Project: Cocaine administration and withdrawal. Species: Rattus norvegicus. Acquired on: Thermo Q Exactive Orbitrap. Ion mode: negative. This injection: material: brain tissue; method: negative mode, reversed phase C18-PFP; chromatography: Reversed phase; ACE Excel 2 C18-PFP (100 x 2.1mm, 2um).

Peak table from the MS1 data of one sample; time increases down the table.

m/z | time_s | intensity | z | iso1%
291.1 | 32 | 9.2e3 | 1 | 21
356.1 | 32 | 9.0e3 | - | -
340.0 | 32 | 2.7e4 | - | -
298.0 | 33 | 3.1e4 | - | -
304.1 | 33 | 2.4e4 | 1 | 21
418.9 | 33 | 1.7e4 | - | -
191.0 | 33 | 9.6e3 | 1 | 20
127.1 | 33 | 9.3e3 | 1 | 14
489.9 | 33 | 7.2e3 | - | -
322.1 | 33 | 5.9e3 | - | -
185.0 | 33 | 3.3e4 | - | -
205.1 | 33 | 2.3e4 | 1 | 10
579.1 | 33 | 1.9e4 | 1 | 25
167.0 | 33 | 1.6e4 | - | -
275.1 | 33 | 9.3e3 | - | -
445.0 | 33 | 7.0e3 | - | -
402.0 | 33 | 7.0e3 | - | -
237.1 | 33 | 6.2e3 | - | -
312.9 | 34 | 1.8e4 | - | -
283.1 | 34 | 1.7e4 | - | -
557.9 | 34 | 6.0e3 | - | -
331.0 | 34 | 7.4e3 | - | -
461.0 | 34 | 6.1e3 | - | -
115.0 | 35 | 2.9e4 | - | -
289.1 | 35 | 2.6e4 | - | -
570.7 | 35 | 1.3e4 | - | -
103.1 | 35 | 1.1e4 | - | -
163.0 | 35 | 1.1e4 | - | -
139.1 | 35 | 9.7e3 | - | -
187.1 | 35 | 5.9e3 | - | -
464.6 | 35 | 3.5e4 | 1 | 14
386.9 | 35 | 3.5e4 | - | -
176.9 | 35 | 3.3e4 | - | -
372.1 | 35 | 3.2e4 | - | -
99.0 | 35 | 2.9e4 | - | -
552.7 | 35 | 2.8e4 | - | -
495.1 | 35 | 2.5e4 | - | -
153.1 | 35 | 1.9e4 | - | -
569.6 | 35 | 1.9e4 | - | -
484.9 | 35 | 1.3e4 | - | -
327.0 | 35 | 1.2e4 | - | -
488.1 | 35 | 9.7e3 | - | -
209.1 | 35 | 8.4e3 | - | -
586.6 | 35 | 7.7e3 | - | -
254.3 | 35 | 7.4e3 | - | -
474.1 | 35 | 5.9e3 | - | -
417.0 | 35 | 5.7e3 | - | -
199.1 | 36 | 3.8e4 | - | -
601.1 | 36 | 3.0e4 | 1 | 20
87.0 | 36 | 2.8e4 | - | -
593.0 | 36 | 2.7e4 | - | -
161.1 | 36 | 2.6e4 | - | -
232.1 | 36 | 1.6e4 | - | -
727.6 | 36 | 1.3e4 | - | -
290.0 | 36 | 1.3e4 | - | -
189.1 | 36 | 1.2e4 | - | -
699.9 | 36 | 1.1e4 | - | -
446.0 | 36 | 9.7e3 | - | -
273.1 | 36 | 8.5e3 | - | -
690.7 | 36 | 7.5e3 | - | -
732.1 | 36 | 6.6e3 | - | -
285.2 | 36 | 6.2e3 | - | -
813.7 | 36 | 3.7e4 | - | -
616.8 | 36 | 3.7e4 | - | -
188.1 | 36 | 3.6e4 | - | -
255.0 | 36 | 3.6e4 | - | -
528.7 | 36 | 3.6e4 | 1 | 20
715.9 | 36 | 3.5e4 | - | -
476.9 | 36 | 2.7e4 | - | -
812.7 | 36 | 2.6e4 | - | -
678.8 | 36 | 2.4e4 | - | -
430.2 | 36 | 2.1e4 | - | -
634.0 | 36 | 1.9e4 | - | -
312.0 | 36 | 1.8e4 | - | -
876.8 | 36 | 1.5e4 | - | -
778.8 | 36 | 1.4e4 | - | -
832.7 | 36 | 1.3e4 | - | -
974.2 | 36 | 1.2e4 | - | -
691.7 | 36 | 1.2e4 | - | -
667.7 | 36 | 1.2e4 | - | -
911.8 | 36 | 1.1e4 | - | -
988.7 | 36 | 8.5e3 | - | -
319.1 | 36 | 8.0e3 | - | -
806.8 | 36 | 6.9e3 | - | -
85.0 | 36 | 6.9e3 | - | -
447.0 | 36 | 6.3e3 | - | -
753.8 | 36 | 5.3e3 | - | -
241.1 | 36 | 3.2e4 | - | -
113.0 | 36 | 3.2e4 | - | -
246.1 | 36 | 2.9e4 | - | -
757.8 | 36 | 2.9e4 | 1 | 67
984.0 | 36 | 2.7e4 | - | -
898.8 | 36 | 2.4e4 | - | -
636.9 | 36 | 2.4e4 | - | -
111.0 | 36 | 2.1e4 | - | -
581.2 | 36 | 2.0e4 | - | -
538.8 | 36 | 1.7e4 | - | -
884.9 | 36 | 1.7e4 | - | -
148.1 | 36 | 1.5e4 | - | -
127.1 | 36 | 1.5e4 | - | -
